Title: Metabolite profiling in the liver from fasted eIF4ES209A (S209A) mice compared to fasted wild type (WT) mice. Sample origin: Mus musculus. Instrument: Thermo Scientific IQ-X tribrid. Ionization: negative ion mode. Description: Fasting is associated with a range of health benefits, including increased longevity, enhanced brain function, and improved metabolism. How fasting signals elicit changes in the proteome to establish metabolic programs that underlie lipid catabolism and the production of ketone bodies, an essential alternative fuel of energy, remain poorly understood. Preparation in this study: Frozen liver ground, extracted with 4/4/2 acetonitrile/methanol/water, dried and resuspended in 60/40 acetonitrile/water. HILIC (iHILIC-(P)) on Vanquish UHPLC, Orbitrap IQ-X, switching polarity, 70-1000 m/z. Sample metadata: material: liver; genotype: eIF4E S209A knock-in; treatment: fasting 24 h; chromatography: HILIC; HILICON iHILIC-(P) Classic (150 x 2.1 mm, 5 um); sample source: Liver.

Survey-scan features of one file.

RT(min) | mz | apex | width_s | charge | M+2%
4.66 | 110.072 | 7.8e3 | 9 | - | -
4.69 | 173.057 | 1.1e5 | 11 | 1 | -
4.69 | 130.051 | 4.9e4 | 13 | - | -
4.69 | 216.015 | 2.1e4 | 61 | - | -
4.69 | 116.960 | 2.0e4 | 67 | - | -
4.69 | 976.304 | 1.4e4 | 13 | - | -
4.69 | 349.080 | 1.3e4 | 8 | - | -
4.71 | 123.902 | 1.3e5 | 28 | - | -
4.71 | 91.030 | 1.1e5 | 67 | 1 | -
4.71 | 160.061 | 7.4e4 | 9 | - | -
4.71 | 100.986 | 3.6e4 | 67 | - | -
4.71 | 308.125 | 3.3e4 | 11 | 1 | -
4.71 | 288.966 | 2.0e4 | 9 | - | -
4.71 | 174.017 | 1.7e4 | 8 | - | -
4.71 | 206.047 | 1.7e4 | 31 | - | -
4.71 | 404.150 | 1.3e4 | 16 | - | -
4.71 | 486.641 | 1.3e4 | 16 | - | -
4.71 | 117.929 | 1.0e4 | 19 | - | -
4.71 | 464.150 | 8.4e3 | 9 | - | -
4.71 | 216.854 | 8.0e3 | 9 | - | -
4.74 | 74.025 | 8.9e4 | 22 | - | -
4.74 | 179.056 | 7.6e4 | 14 | 1 | -
4.74 | 116.035 | 7.6e4 | 9 | - | -
4.74 | 168.050 | 4.0e4 | 67 | - | -
4.74 | 230.103 | 3.4e4 | 9 | - | -
4.74 | 208.073 | 3.3e4 | 9 | - | -
4.74 | 700.157 | 1.4e4 | 13 | - | -
4.74 | 104.035 | 1.2e4 | 8 | - | -
4.74 | 974.289 | 1.1e4 | 13 | - | -
4.74 | 166.061 | 1.1e4 | 11 | - | -
4.74 | 238.075 | 1.0e4 | 11 | - | -
4.74 | 223.798 | 9.8e3 | 22 | - | -
4.74 | 77.014 | 9.6e3 | 22 | - | -
4.74 | 308.058 | 8.5e3 | 31 | - | -
4.74 | 225.055 | 8.1e3 | 11 | - | -
4.74 | 349.575 | 7.5e3 | 11 | - | -
4.76 | 194.906 | 2.6e4 | 19 | - | -
4.76 | 377.142 | 1.8e4 | 19 | - | -
4.76 | 111.000 | 1.6e4 | 123 | - | -
4.76 | 244.094 | 1.3e4 | 8 | - | -
4.76 | 107.923 | 1.3e4 | 19 | - | -
4.76 | 485.634 | 9.2e3 | 11 | 2 | -
4.76 | 84.045 | 9.2e3 | 22 | - | -
4.76 | 972.274 | 8.8e3 | 11 | - | -
4.76 | 207.044 | 7.7e3 | 6 | - | -
4.79 | 283.068 | 7.7e4 | 8 | 1 | -
4.79 | 232.119 | 2.9e4 | 8 | - | -
4.79 | 294.076 | 2.3e4 | 9 | - | -
4.79 | 415.183 | 1.4e4 | 9 | - | -
4.79 | 258.135 | 8.0e3 | 20 | - | -
4.79 | 948.268 | 7.5e3 | 12 | - | -
4.82 | 114.936 | 9.3e4 | 22 | - | -
4.82 | 139.051 | 7.3e4 | 9 | - | -
4.82 | 219.099 | 5.8e4 | 16 | - | -
4.82 | 203.869 | 8.3e3 | 20 | - | -
4.84 | 320.092 | 4.2e4 | 11 | 1 | -
4.84 | 209.054 | 3.9e4 | 11 | - | -
4.84 | 398.160 | 2.8e4 | 11 | - | -
4.84 | 286.998 | 1.6e4 | 12 | - | -
4.84 | 276.615 | 9.3e3 | 11 | - | -
4.84 | 460.176 | 9.0e3 | 12 | - | -
4.84 | 187.085 | 8.0e3 | 9 | - | -
4.87 | 169.062 | 1.1e5 | 9 | 1 | -
4.87 | 145.062 | 6.7e4 | 9 | - | -
4.87 | 127.051 | 6.6e4 | 11 | - | -
4.87 | 300.040 | 6.1e4 | 11 | 1 | -
4.87 | 78.959 | 5.6e4 | 22 | - | -
4.87 | 125.072 | 3.6e4 | 9 | - | -
4.87 | 100.053 | 3.4e4 | 12 | - | -
4.87 | 457.014 | 3.2e4 | 11 | 1 | -
4.87 | 217.119 | 2.5e4 | 11 | - | -
4.87 | 568.177 | 2.5e4 | 12 | 1 | -
4.87 | 166.018 | 2.1e4 | 30 | - | -
4.87 | 435.066 | 1.9e4 | 11 | - | -
4.87 | 143.083 | 1.8e4 | 9 | - | -
4.87 | 323.100 | 1.3e4 | 11 | - | -
4.87 | 89.272 | 1.3e4 | 12 | - | -
4.87 | 567.151 | 1.2e4 | 6 | - | -
4.87 | 89.274 | 1.1e4 | 12 | - | -
4.87 | 170.046 | 1.0e4 | 12 | - | -
4.87 | 737.167 | 9.4e3 | 8 | - | -
4.87 | 158.950 | 9.0e3 | 9 | - | -
4.87 | 547.100 | 8.5e3 | 9 | - | -
4.87 | 217.108 | 8.1e3 | 8 | - | -
4.87 | 360.203 | 8.1e3 | 8 | - | -
4.87 | 202.940 | 7.9e3 | 8 | - | -
4.89 | 148.039 | 4.8e4 | 11 | - | -
4.89 | 549.116 | 2.8e4 | 9 | 1 | -
4.89 | 379.071 | 2.8e4 | 12 | - | -
4.89 | 178.543 | 2.3e4 | 9 | - | -
4.89 | 188.070 | 1.9e4 | 9 | - | -
4.89 | 102.020 | 1.9e4 | 12 | - | -
4.89 | 179.039 | 1.1e4 | 11 | - | -
4.89 | 202.033 | 7.5e3 | 22 | - | -
4.92 | 274.081 | 1.1e4 | 8 | - | -
4.92 | 139.007 | 1.0e4 | 19 | - | -
4.92 | 182.119 | 1.0e4 | 16 | - | -
4.95 | 130.082 | 3.0e4 | 11 | - | -
4.95 | 228.004 | 2.6e4 | 9 | - | -
4.97 | 266.999 | 8.7e4 | 8 | - | -
4.97 | 268.997 | 8.5e4 | 8 | - | -
4.97 | 180.842 | 6.7e4 | 8 | - | -
4.97 | 178.844 | 6.6e4 | 8 | - | -
4.97 | 189.004 | 4.7e4 | 8 | - | -
4.97 | 324.986 | 4.1e4 | 8 | - | -
4.97 | 543.118 | 2.8e4 | 6 | - | -
4.97 | 311.698 | 2.7e4 | 6 | - | -
4.97 | 310.097 | 2.4e4 | 11 | - | -
4.97 | 158.082 | 1.9e4 | 25 | - | -
4.97 | 128.047 | 1.8e4 | 11 | - | -
4.97 | 161.009 | 1.7e4 | 9 | - | -
4.97 | 131.084 | 1.6e4 | 11 | - | -
4.97 | 315.694 | 1.2e4 | 6 | - | -
4.97 | 257.089 | 8.6e3 | 8 | - | -
5.00 | 220.767 | 8.1e4 | 8 | - | -
5.00 | 260.096 | 5.6e4 | 14 | 1 | -
5.00 | 322.988 | 3.7e4 | 8 | - | -
5.00 | 226.761 | 3.0e4 | 8 | - | -
5.00 | 313.696 | 2.7e4 | 8 | - | -
5.00 | 130.083 | 2.3e4 | 9 | - | -
5.00 | 292.005 | 1.6e4 | 6 | - | -
5.00 | 130.080 | 1.5e4 | 8 | - | -
5.00 | 276.145 | 1.3e4 | 9 | - | -
5.00 | 624.373 | 1.0e4 | 11 | - | -
5.02 | 167.852 | 9.6e4 | 15 | - | -
5.02 | 252.935 | 7.3e4 | 6 | - | -
5.02 | 254.933 | 6.7e4 | 6 | - | -
5.02 | 171.848 | 4.4e4 | 14 | - | -
5.02 | 377.049 | 3.7e4 | 6 | - | -
5.02 | 110.985 | 3.5e4 | 9 | - | -
5.02 | 290.007 | 1.5e4 | 8 | - | -
5.02 | 258.782 | 1.5e4 | 12 | - | -
5.02 | 203.067 | 1.4e4 | 25 | - | -
5.02 | 221.067 | 1.4e4 | 9 | - | -
5.02 | 396.110 | 1.4e4 | 6 | - | -
5.02 | 226.109 | 1.0e4 | 19 | - | -
5.02 | 324.072 | 9.4e3 | 11 | - | -
5.02 | 260.780 | 9.3e3 | 11 | - | -
5.05 | 376.118 | 2.2e4 | 12 | - | -
5.05 | 178.815 | 2.1e4 | 14 | - | -
5.05 | 155.083 | 1.8e4 | 11 | - | -
5.05 | 267.097 | 1.6e4 | 12 | - | -
5.05 | 359.039 | 1.3e4 | 5 | - | -
5.05 | 176.817 | 1.2e4 | 12 | - | -
5.05 | 300.145 | 9.2e3 | 11 | - | -
5.05 | 180.813 | 8.5e3 | 12 | - | -
5.05 | 256.784 | 8.0e3 | 11 | - | -
5.08 | 118.051 | 3.8e4 | 8 | - | -
5.08 | 188.093 | 2.6e4 | 12 | - | -
5.08 | 278.125 | 2.3e4 | 14 | - | -
5.08 | 157.025 | 2.0e4 | 8 | - | -
5.08 | 113.036 | 1.8e4 | 12 | - | -
5.08 | 158.046 | 1.5e4 | 11 | - | -
5.08 | 144.975 | 9.1e3 | 14 | - | -
5.08 | 388.136 | 7.9e3 | 9 | - | -
5.08 | 308.078 | 7.7e3 | 11 | - | -
5.10 | 224.166 | 1.2e5 | 8 | 1 | -
5.10 | 109.041 | 9.3e4 | 8 | - | -
5.10 | 88.040 | 6.9e4 | 40 | - | -
5.10 | 175.025 | 4.2e4 | 6 | - | -
5.10 | 142.999 | 4.1e4 | 9 | - | -
5.10 | 160.062 | 3.7e4 | 9 | - | -
5.10 | 241.108 | 2.2e4 | 14 | - | -
5.10 | 406.134 | 1.9e4 | 9 | - | -
5.10 | 159.077 | 1.8e4 | 9 | - | -
5.10 | 176.093 | 1.7e4 | 9 | - | -
5.10 | 156.043 | 1.6e4 | 6 | - | -
5.10 | 270.101 | 1.4e4 | 64 | - | -
5.10 | 93.046 | 1.2e4 | 17 | - | -
5.10 | 268.059 | 9.5e3 | 9 | - | -
5.10 | 254.972 | 9.5e3 | 6 | - | -
5.13 | 384.153 | 3.9e4 | 8 | - | -
5.13 | 307.105 | 2.8e4 | 8 | - | -
5.13 | 470.189 | 2.5e4 | 8 | - | -
5.13 | 281.089 | 2.1e4 | 8 | - | -
5.13 | 202.109 | 1.8e4 | 11 | - | -
5.13 | 769.312 | 1.4e4 | 6 | - | -
5.13 | 158.119 | 1.1e4 | 9 | - | -
5.13 | 121.051 | 1.1e4 | 9 | - | -
5.13 | 365.050 | 7.6e3 | 9 | - | -
5.15 | 535.154 | 8.2e4 | 9 | 1 | -
5.15 | 125.900 | 7.6e4 | 11 | - | -
5.15 | 146.046 | 6.5e4 | 14 | - | -
5.15 | 478.161 | 5.1e4 | 12 | 1 | -
5.15 | 128.072 | 2.5e4 | 20 | - | -
5.15 | 256.119 | 1.4e4 | 26 | - | -
5.15 | 738.270 | 1.3e4 | 6 | - | -
5.15 | 295.068 | 7.6e3 | 6 | - | -
5.18 | 406.165 | 3.0e4 | 8 | - | -
5.18 | 289.056 | 3.0e4 | 11 | - | -
5.18 | 203.542 | 2.9e4 | 8 | - | -
5.18 | 76.238 | 2.8e4 | 9 | - | -
5.18 | 184.098 | 2.3e4 | 11 | - | -
5.18 | 76.239 | 1.9e4 | 8 | - | -
5.18 | 889.257 | 1.8e4 | 8 | - | -
5.18 | 301.141 | 1.3e4 | 8 | - | -
5.18 | 557.136 | 1.0e4 | 8 | - | -
5.18 | 305.045 | 9.7e3 | 54 | - | -
5.18 | 294.101 | 8.4e3 | 6 | - | -
5.18 | 304.122 | 8.3e3 | 8 | - | -
5.20 | 337.044 | 4.4e4 | 11 | 1 | -
5.20 | 300.128 | 3.4e4 | 9 | 1 | -
5.20 | 130.081 | 2.0e4 | 6 | - | -
5.20 | 366.104 | 1.8e4 | 14 | - | -
5.20 | 708.123 | 1.4e4 | 8 | - | -
5.20 | 445.603 | 8.5e3 | 6 | - | -
5.20 | 116.983 | 7.8e3 | 11 | - | -
5.20 | 897.229 | 7.5e3 | 6 | - | -
5.23 | 88.988 | 1.3e5 | 17 | - | -
5.23 | 199.098 | 1.2e5 | 11 | 1 | -
5.23 | 173.093 | 4.7e4 | 12 | - | -
5.23 | 137.036 | 3.4e4 | 20 | - | -
5.23 | 99.045 | 2.2e4 | 29 | - | -
5.23 | 367.118 | 1.4e4 | 8 | - | -
5.23 | 131.085 | 1.0e4 | 8 | - | -
5.23 | 231.124 | 8.9e3 | 14 | - | -
5.26 | 151.018 | 2.3e4 | 9 | - | -
5.26 | 441.089 | 1.2e4 | 6 | - | -
5.26 | 241.022 | 7.9e3 | 12 | - | -
5.28 | 152.023 | 7.8e4 | 11 | - | -
5.28 | 108.020 | 6.1e4 | 11 | - | -
5.28 | 418.129 | 5.4e4 | 9 | 1 | -
5.28 | 239.093 | 3.1e4 | 9 | - | -
5.28 | 303.059 | 2.2e4 | 11 | - | -
5.28 | 133.102 | 1.4e4 | 9 | - | -
5.28 | 341.016 | 1.2e4 | 8 | - | -
5.28 | 126.031 | 1.1e4 | 12 | - | -
5.28 | 392.530 | 1.1e4 | 9 | - | -
5.28 | 150.018 | 9.6e3 | 9 | - | -
5.28 | 215.067 | 9.3e3 | 9 | - | -
5.28 | 685.134 | 8.9e3 | 9 | - | -
5.28 | 249.003 | 7.5e3 | 8 | - | -
5.31 | 362.114 | 5.7e4 | 11 | 1 | -
5.31 | 325.042 | 5.5e4 | 9 | - | -
5.31 | 250.951 | 5.1e4 | 11 | - | -
5.31 | 196.029 | 4.8e4 | 16 | 1 | -
5.31 | 305.029 | 3.1e4 | 11 | - | -
5.31 | 350.109 | 2.9e4 | 11 | - | -
5.31 | 195.103 | 2.0e4 | 9 | - | -
5.31 | 151.035 | 1.5e4 | 12 | - | -
5.31 | 182.057 | 1.2e4 | 11 | - | -
5.31 | 134.028 | 9.3e3 | 11 | - | -
5.33 | 100.040 | 3.3e4 | 23 | - | -
5.33 | 231.087 | 1.4e4 | 9 | - | -
5.33 | 308.125 | 1.4e4 | 11 | - | -
5.33 | 214.022 | 1.3e4 | 12 | - | -
5.33 | 139.007 | 1.0e4 | 28 | - | -
5.33 | 316.177 | 9.2e3 | 16 | - | -
5.33 | 444.121 | 8.8e3 | 6 | - | -
5.33 | 239.959 | 8.2e3 | 12 | - | -
5.36 | 218.067 | 3.1e4 | 9 | - | -
5.36 | 254.015 | 2.4e4 | 20 | - | -
5.36 | 186.077 | 1.4e4 | 11 | - | -
5.36 | 173.082 | 1.3e4 | 11 | - | -
5.36 | 229.108 | 1.3e4 | 9 | - | -
5.36 | 345.023 | 1.3e4 | 12 | - | -
5.36 | 137.987 | 1.3e4 | 11 | - | -
5.36 | 340.070 | 1.0e4 | 11 | - | -
5.36 | 82.954 | 9.1e3 | 26 | - | -
5.36 | 364.084 | 8.2e3 | 11 | - | -
5.36 | 192.034 | 8.1e3 | 17 | - | -
5.38 | 204.087 | 1.3e5 | 17 | 1 | -
5.38 | 215.056 | 7.1e4 | 118 | - | -
5.38 | 184.062 | 6.3e4 | 43 | 1 | -
5.38 | 190.072 | 6.2e4 | 8 | - | -
5.38 | 145.062 | 5.3e4 | 11 | - | -
5.38 | 157.051 | 4.9e4 | 172 | 1 | -
5.38 | 206.067 | 3.9e4 | 9 | - | -
5.38 | 199.038 | 3.3e4 | 8 | - | -
5.38 | 314.161 | 2.9e4 | 9 | - | -
5.38 | 223.082 | 1.4e4 | 9 | - | -
5.38 | 201.035 | 1.2e4 | 6 | - | -
5.38 | 236.005 | 1.2e4 | 22 | - | -
5.38 | 233.078 | 1.2e4 | 8 | - | -
5.38 | 107.934 | 1.1e4 | 25 | - | -
5.38 | 100.004 | 9.0e3 | 121 | - | -
5.38 | 155.071 | 8.7e3 | 73 | - | -
5.38 | 404.194 | 8.4e3 | 6 | - | -
5.41 | 390.134 | 2.4e4 | 11 | - | -
5.41 | 127.076 | 2.3e4 | 14 | - | -
5.41 | 476.171 | 1.3e4 | 8 | - | -
5.41 | 129.023 | 1.0e4 | 11 | - | -
5.41 | 91.024 | 8.4e3 | 17 | - | -
5.44 | 105.019 | 1.2e5 | 12 | - | -
5.44 | 322.046 | 8.4e4 | 11 | 1 | -
5.44 | 171.066 | 7.8e4 | 12 | 1 | -
5.44 | 217.108 | 6.1e4 | 9 | 1 | -
5.44 | 114.936 | 5.0e4 | 17 | - | -
5.44 | 202.108 | 3.7e4 | 9 | - | -
5.44 | 255.110 | 3.3e4 | 12 | - | -
5.44 | 305.020 | 2.4e4 | 11 | - | -
5.44 | 230.103 | 2.2e4 | 9 | - | -
5.44 | 105.936 | 1.9e4 | 26 | - | -
5.44 | 377.142 | 1.5e4 | 14 | - | -
5.44 | 261.066 | 9.8e3 | 9 | - | -
5.44 | 131.046 | 9.2e3 | 9 | - | -
5.44 | 365.084 | 8.9e3 | 6 | - | -
5.46 | 302.055 | 1.1e5 | 12 | - | -
5.46 | 121.030 | 9.7e4 | 70 | - | -
5.46 | 212.075 | 2.6e4 | 72 | - | -
5.46 | 212.835 | 2.1e4 | 12 | - | -
5.46 | 214.833 | 2.1e4 | 14 | - | -
5.46 | 95.025 | 1.8e4 | 123 | - | -
5.46 | 136.040 | 1.7e4 | 11 | - | -
5.46 | 228.088 | 1.4e4 | 11 | - | -
5.46 | 95.980 | 1.3e4 | 106 | - | -
5.46 | 206.047 | 1.2e4 | 14 | - | -
5.46 | 254.103 | 1.2e4 | 19 | - | -
5.46 | 180.034 | 1.1e4 | 6 | - | -
5.46 | 203.056 | 9.8e3 | 37 | - | -
5.46 | 216.830 | 8.8e3 | 11 | - | -
5.46 | 216.059 | 8.7e3 | 48 | - | -
5.49 | 116.929 | 7.3e4 | 25 | - | -
5.49 | 225.099 | 6.6e4 | 8 | - | -
5.49 | 283.078 | 2.2e4 | 8 | - | -
5.49 | 204.051 | 2.0e4 | 9 | - | -
5.49 | 302.088 | 1.6e4 | 8 | - | -
5.49 | 254.034 | 1.4e4 | 16 | - | -
5.49 | 404.167 | 1.1e4 | 20 | - | -
5.49 | 166.061 | 1.1e4 | 23 | - | -
5.49 | 228.051 | 9.3e3 | 39 | - | -
5.49 | 127.040 | 8.9e3 | 120 | - | -
5.49 | 392.167 | 8.4e3 | 17 | - | -
5.49 | 396.162 | 8.3e3 | 11 | - | -
5.49 | 99.020 | 7.6e3 | 51 | - | -
5.51 | 132.067 | 6.9e4 | 8 | - | -
5.51 | 222.098 | 4.3e4 | 11 | - | -
5.51 | 248.973 | 3.8e4 | 31 | - | -
5.51 | 197.082 | 3.7e4 | 11 | - | -
5.51 | 414.170 | 2.6e4 | 8 | - | -
5.51 | 125.036 | 2.3e4 | 70 | - | -
5.51 | 127.897 | 2.1e4 | 19 | - | -
5.51 | 268.050 | 2.0e4 | 8 | - | -
5.51 | 81.046 | 1.5e4 | 9 | - | -
5.51 | 358.187 | 1.5e4 | 8 | - | -
5.51 | 225.065 | 1.5e4 | 8 | - | -
5.51 | 247.119 | 1.4e4 | 6 | - | -
5.51 | 244.119 | 1.1e4 | 37 | - | -
5.51 | 264.088 | 9.4e3 | 6 | - | -
5.51 | 344.147 | 9.1e3 | 12 | - | -
5.51 | 171.077 | 8.1e3 | 12 | - | -
5.54 | 258.075 | 7.7e4 | 11 | - | -
5.54 | 260.072 | 2.5e4 | 11 | - | -
5.54 | 152.535 | 2.3e4 | 17 | - | -
5.54 | 153.092 | 2.0e4 | 11 | - | -
5.54 | 223.798 | 1.8e4 | 11 | - | -
5.54 | 221.800 | 1.1e4 | 9 | - | -
5.54 | 308.057 | 1.1e4 | 26 | - | -
5.54 | 225.796 | 1.0e4 | 11 | - | -
5.54 | 116.051 | 7.8e3 | 6 | - | -
5.57 | 495.119 | 1.1e5 | 11 | 1 | -
5.57 | 348.087 | 9.1e4 | 12 | 1 | -
5.57 | 173.540 | 6.5e4 | 12 | 2 | -
5.57 | 177.040 | 5.6e4 | 14 | - | -
5.57 | 154.051 | 5.1e4 | 9 | - | -
5.57 | 110.061 | 3.5e4 | 9 | - | -
5.57 | 153.869 | 2.2e4 | 22 | - | -
5.57 | 262.130 | 2.1e4 | 11 | - | -
5.57 | 155.866 | 1.4e4 | 23 | - | -
5.59 | 135.895 | 1.0e5 | 25 | 1 | 31
5.59 | 132.900 | 4.8e4 | 25 | - | -
5.59 | 355.118 | 4.6e4 | 9 | 1 | -
5.59 | 319.097 | 3.6e4 | 9 | - | -
5.59 | 242.078 | 3.5e4 | 9 | - | -
5.59 | 197.808 | 2.1e4 | 8 | - | -
5.59 | 704.149 | 1.7e4 | 9 | 1 | -
5.59 | 195.811 | 1.6e4 | 8 | - | -
5.59 | 138.890 | 1.0e4 | 11 | - | -
5.62 | 149.045 | 1.1e5 | 8 | - | -
5.62 | 119.035 | 4.9e4 | 20 | - | -
5.62 | 213.017 | 3.4e4 | 11 | - | -
5.62 | 293.114 | 2.8e4 | 9 | - | -
5.62 | 215.014 | 1.1e4 | 9 | - | -
5.62 | 864.181 | 9.7e3 | 8 | - | -
5.62 | 306.148 | 9.0e3 | 9 | - | -
5.64 | 171.831 | 1.0e5 | 17 | - | -
5.64 | 362.103 | 7.5e4 | 8 | 1 | -
5.64 | 246.080 | 3.6e4 | 8 | 1 | -
5.64 | 173.829 | 2.6e4 | 17 | - | -
5.64 | 138.860 | 2.1e4 | 22 | - | -
5.64 | 613.303 | 1.3e4 | 11 | 1 | -
5.64 | 278.055 | 9.5e3 | 9 | - | -
5.64 | 212.093 | 7.9e3 | 25 | - | -
5.67 | 93.045 | 7.7e4 | 8 | - | -
5.67 | 290.099 | 5.4e4 | 9 | - | -
5.67 | 189.004 | 3.6e4 | 19 | - | -
5.67 | 305.081 | 2.5e4 | 8 | - | -
5.67 | 274.058 | 1.7e4 | 9 | - | -
5.67 | 153.030 | 1.5e4 | 12 | - | -
5.67 | 212.023 | 1.0e4 | 8 | - | -
5.67 | 279.099 | 9.4e3 | 11 | - | -
5.67 | 93.547 | 8.2e3 | 6 | - | -
5.70 | 338.109 | 7.1e4 | 9 | 1 | -
5.70 | 224.981 | 3.1e4 | 11 | - | -
5.70 | 310.097 | 3.0e4 | 8 | - | -
5.70 | 161.009 | 2.9e4 | 17 | - | -
5.70 | 125.097 | 2.6e4 | 9 | - | -
5.70 | 304.086 | 1.9e4 | 8 | - | -
5.70 | 135.036 | 1.3e4 | 6 | - | -
5.70 | 290.107 | 1.1e4 | 6 | - | -
